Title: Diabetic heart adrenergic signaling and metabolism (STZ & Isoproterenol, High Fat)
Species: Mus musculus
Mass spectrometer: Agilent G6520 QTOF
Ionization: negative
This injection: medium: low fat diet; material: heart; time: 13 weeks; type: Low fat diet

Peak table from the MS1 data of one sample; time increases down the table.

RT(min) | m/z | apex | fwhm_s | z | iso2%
9.91 | 216.026 | 9.2e2 | 8 | - | -
9.91 | 872.516 | 9.1e2 | 33 | - | -
9.91 | 281.993 | 8.9e2 | 17 | - | -
9.93 | 304.843 | 2.2e3 | 27 | - | -
9.93 | 186.028 | 1.2e3 | 23 | - | -
9.93 | 316.937 | 9.4e2 | 19 | - | -
9.93 | 285.083 | 9.2e2 | 11 | - | -
9.93 | 223.957 | 8.2e2 | 6 | - | -
9.95 | 240.870 | 1.7e3 | 22 | - | -
9.95 | 832.505 | 1.3e3 | 27 | - | -
9.95 | 326.094 | 9.8e2 | 27 | - | -
9.96 | 161.984 | 3.1e3 | 19 | - | -
9.96 | 200.878 | 2.2e3 | 30 | - | -
9.96 | 210.975 | 1.5e3 | 17 | - | -
9.98 | 256.838 | 2.8e3 | 25 | - | -
9.98 | 190.992 | 1.5e3 | 19 | - | -
9.98 | 278.030 | 1.2e3 | 19 | - | -
9.98 | 177.034 | 8.9e2 | 26 | - | -
9.98 | 298.826 | 8.2e2 | 15 | - | -
10.00 | 198.882 | 3.4e3 | 33 | - | -
10.00 | 258.835 | 2.7e3 | 28 | - | -
10.01 | 301.044 | 1.3e3 | 18 | - | -
10.01 | 820.441 | 1.2e3 | 10 | - | -
10.01 | 657.550 | 8.3e2 | 12 | - | -
10.03 | 118.965 | 8.2e2 | 16 | - | -
10.05 | 271.979 | 8.6e2 | 8 | - | -
10.05 | 833.501 | 8.2e2 | 18 | 1 | -
10.08 | 188.995 | 4.3e3 | 23 | - | -
10.08 | 761.507 | 2.3e3 | 30 | - | -
10.08 | 519.090 | 1.5e3 | 25 | 1 | -
10.08 | 747.489 | 1.4e3 | 25 | - | -
10.08 | 316.792 | 1.1e3 | 25 | - | -
10.08 | 260.832 | 1.0e3 | 25 | - | -
10.08 | 574.470 | 9.0e2 | 26 | - | -
10.08 | 986.438 | 8.8e2 | 10 | - | -
10.08 | 799.517 | 8.4e2 | 6 | - | -
10.09 | 114.013 | 3.9e3 | 27 | - | -
10.09 | 355.827 | 1.1e3 | 32 | - | -
10.09 | 773.503 | 9.5e2 | 25 | - | -
10.09 | 359.824 | 9.2e2 | 22 | - | -
10.09 | 314.795 | 8.9e2 | 26 | - | -
10.11 | 421.209 | 2.5e3 | 36 | - | -
10.11 | 628.524 | 8.9e2 | 22 | - | -
10.11 | 637.183 | 8.4e2 | 80 | - | -
10.11 | 794.530 | 8.4e2 | 58 | - | -
10.11 | 108.051 | 8.3e2 | 6 | - | -
10.11 | 178.010 | 8.2e2 | 10 | - | -
10.13 | 250.822 | 1.8e3 | 23 | - | -
10.13 | 253.206 | 8.6e2 | 9 | - | -
10.13 | 239.912 | 8.1e2 | 35 | - | -
10.14 | 110.065 | 2.0e3 | 32 | - | -
10.14 | 357.824 | 1.5e3 | 30 | - | -
10.14 | 248.960 | 1.3e3 | 86 | - | -
10.14 | 132.040 | 1.2e3 | 24 | - | -
10.16 | 819.543 | 1.3e3 | 32 | - | -
10.16 | 152.928 | 1.0e3 | 46 | - | -
10.16 | 890.514 | 1.0e3 | 32 | - | -
10.16 | 991.922 | 8.4e2 | 52 | - | -
10.18 | 248.825 | 1.2e3 | 25 | - | -
10.18 | 252.820 | 9.2e2 | 24 | - | -
10.19 | 792.526 | 2.9e3 | 166 | - | -
10.19 | 345.072 | 1.1e3 | 18 | - | -
10.19 | 231.119 | 8.9e2 | 6 | - | -
10.21 | 132.910 | 1.2e3 | 29 | - | -
10.21 | 274.037 | 8.3e2 | 18 | - | -
10.23 | 137.027 | 1.5e3 | 28 | - | -
10.24 | 181.998 | 2.0e3 | 14 | - | -
10.24 | 504.615 | 9.2e2 | 6 | - | -
10.26 | 214.026 | 2.9e3 | 22 | - | -
10.26 | 911.527 | 2.5e3 | 35 | - | -
10.26 | 959.942 | 1.4e3 | 97 | - | -
10.28 | 150.878 | 3.8e3 | 26 | - | -
10.28 | 790.498 | 2.1e3 | 146 | - | -
10.28 | 360.110 | 2.0e3 | 12 | - | -
10.28 | 986.445 | 1.6e3 | 26 | - | -
10.28 | 844.529 | 1.4e3 | 28 | 1 | -
10.28 | 96.916 | 1.1e3 | 16 | - | -
10.28 | 152.926 | 9.9e2 | 16 | - | -
10.29 | 152.875 | 4.1e3 | 28 | - | -
10.29 | 847.479 | 1.1e3 | 17 | - | -
10.29 | 405.138 | 8.9e2 | 13 | - | -
10.31 | 699.450 | 1.9e3 | 25 | - | -
10.31 | 927.494 | 1.8e3 | 28 | - | -
10.31 | 154.871 | 1.7e3 | 26 | - | -
10.31 | 367.227 | 1.5e3 | 20 | - | -
10.31 | 793.531 | 1.4e3 | 103 | - | -
10.33 | 215.023 | 1.7e3 | 21 | - | -
10.33 | 562.569 | 1.1e3 | 20 | - | -
10.33 | 160.833 | 1.0e3 | 15 | - | -
10.33 | 930.489 | 8.1e2 | 33 | 1 | -
10.34 | 247.029 | 3.3e3 | 24 | - | -
10.34 | 135.022 | 2.3e3 | 13 | - | -
10.34 | 635.185 | 1.4e3 | 82 | - | -
10.34 | 163.017 | 1.0e3 | 13 | - | -
10.34 | 558.575 | 1.0e3 | 14 | - | -
10.34 | 265.117 | 9.6e2 | 7 | - | -
10.34 | 324.748 | 9.4e2 | 18 | - | -
10.34 | 987.448 | 8.6e2 | 17 | 1 | -
10.34 | 444.120 | 8.4e2 | 20 | - | -
10.36 | 187.099 | 1.8e3 | 15 | - | -
